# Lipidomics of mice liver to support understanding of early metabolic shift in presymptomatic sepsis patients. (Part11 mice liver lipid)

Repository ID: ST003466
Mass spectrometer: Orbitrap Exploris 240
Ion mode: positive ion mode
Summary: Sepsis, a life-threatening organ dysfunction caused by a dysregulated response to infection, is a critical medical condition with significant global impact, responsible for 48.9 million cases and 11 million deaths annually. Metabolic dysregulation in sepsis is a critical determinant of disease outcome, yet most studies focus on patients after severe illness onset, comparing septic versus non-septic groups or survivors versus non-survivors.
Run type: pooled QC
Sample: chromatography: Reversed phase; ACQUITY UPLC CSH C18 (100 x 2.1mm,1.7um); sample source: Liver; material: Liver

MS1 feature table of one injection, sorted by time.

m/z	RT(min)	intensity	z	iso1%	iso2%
391.342	2.16	2.1e5	-	-	-
729.486	2.16	1.9e5	-	-	-
804.488	2.16	1.9e5	-	-	-
865.444	2.16	1.8e5	-	-	-
400.262	2.16	1.8e5	-	-	-
331.248	2.16	1.8e5	-	-	-
313.274	2.17	1.0e6	1	22	-
685.521	2.17	9.7e5	1	31	-
331.284	2.17	7.7e5	1	22	-
508.376	2.17	4.9e5	1	35	-
371.240	2.17	4.5e5	1	18	-
401.247	2.17	4.4e5	1	27	-
791.453	2.17	3.3e5	1	48	-
567.176	2.17	3.0e5	1	30	-
714.473	2.17	2.9e5	1	37	-
437.219	2.17	2.7e5	1	23	-
712.590	2.17	2.5e5	-	-	-
408.369	2.17	2.1e5	1	40	-
497.326	2.17	2.0e5	1	40	-
798.426	2.17	1.9e5	1	31	-
473.195	2.19	2.5e5	-	-	-
447.100	2.19	2.0e5	-	-	-
601.440	2.19	1.9e5	2	53	-
742.637	2.20	1.5e6	-	-	-
729.625	2.20	2.2e5	-	-	-
467.199	2.20	2.0e5	-	-	-
744.643	2.20	1.9e5	-	-	-
673.470	2.21	2.1e5	-	-	-
228.196	2.22	1.3e6	1	13	-
408.308	2.22	9.8e5	1	21	-
343.194	2.22	2.1e5	-	-	-
579.427	2.22	2.0e5	2	55	-
459.416	2.23	1.3e6	1	31	-
445.400	2.23	8.3e5	1	32	-
424.283	2.23	4.6e5	1	28	-
250.178	2.23	3.0e5	-	-	-
244.191	2.23	2.6e5	-	-	-
211.169	2.23	2.3e5	-	-	-
226.180	2.23	2.1e5	-	-	-
411.182	2.23	1.9e5	-	-	-
355.070	2.24	6.8e5	1	30	13
476.217	2.24	2.6e5	1	41	-
484.417	2.25	1.9e5	1	24	-
690.141	2.26	1.8e5	1	62	-
540.124	2.27	3.5e5	1	40	42
523.097	2.27	2.6e5	1	52	42
568.156	2.27	1.8e5	1	40	35
510.392	2.28	6.3e5	1	30	-
538.387	2.31	4.9e5	1	32	-
466.329	2.33	8.7e5	1	25	4
725.278	2.33	2.7e5	1	55	33
554.443	2.35	3.0e5	1	36	-
519.139	2.35	2.2e5	1	52	31
232.928	2.36	1.8e5	-	-	-
371.241	2.38	2.0e5	-	-	-
429.089	2.42	7.2e5	1	33	24
447.100	2.42	2.9e5	1	44	24
424.283	2.42	1.9e5	1	31	-
431.384	2.43	1.1e6	1	26	4
459.416	2.43	9.3e5	1	28	5
228.196	2.43	7.2e5	1	15	-
582.208	2.43	5.4e5	1	50	31
445.400	2.43	3.6e5	1	30	-
244.191	2.43	3.0e5	1	12	-
250.178	2.43	1.9e5	-	-	-
484.436	2.46	2.0e5	1	31	-
413.324	2.46	1.8e5	1	23	-
556.460	2.54	2.2e5	-	-	-
330.283	2.57	2.1e5	1	23	-
469.081	2.59	5.9e5	1	37	25
447.100	2.59	5.1e5	1	38	24
547.403	2.59	2.7e5	1	34	-
485.055	2.59	2.0e5	1	40	34
474.313	2.59	1.8e5	1	30	-
429.089	2.60	3.2e5	1	38	24
464.126	2.60	2.8e5	1	40	21
340.394	2.61	1.7e5	1	23	-
410.399	2.64	8.0e5	1	29	4
456.405	2.70	4.7e5	1	32	5
482.421	2.76	2.4e5	1	36	-
552.403	2.79	4.3e5	1	29	-
455.334	2.81	2.1e5	1	31	-
415.342	2.81	1.8e5	1	25	-
343.263	2.82	3.2e5	1	23	-
361.331	2.85	3.5e5	1	25	-
383.313	2.86	3.5e5	-	-	-
300.145	2.91	4.4e5	-	-	-
389.112	2.92	1.7e6	1	29	-
643.211	2.92	1.0e6	1	56	-
429.089	2.92	8.0e5	-	-	-
299.062	2.92	6.4e5	-	-	-
655.207	2.92	6.4e5	-	-	-
297.083	2.92	3.5e5	-	-	-
225.061	2.93	1.9e6	-	-	-
203.086	2.93	1.6e6	-	-	-
635.149	2.93	1.4e6	1	37	-
241.074	2.93	1.3e6	-	-	-
684.258	2.93	1.1e6	1	65	-
225.043	2.93	7.5e5	-	-	-
214.918	2.93	5.2e5	-	-	-
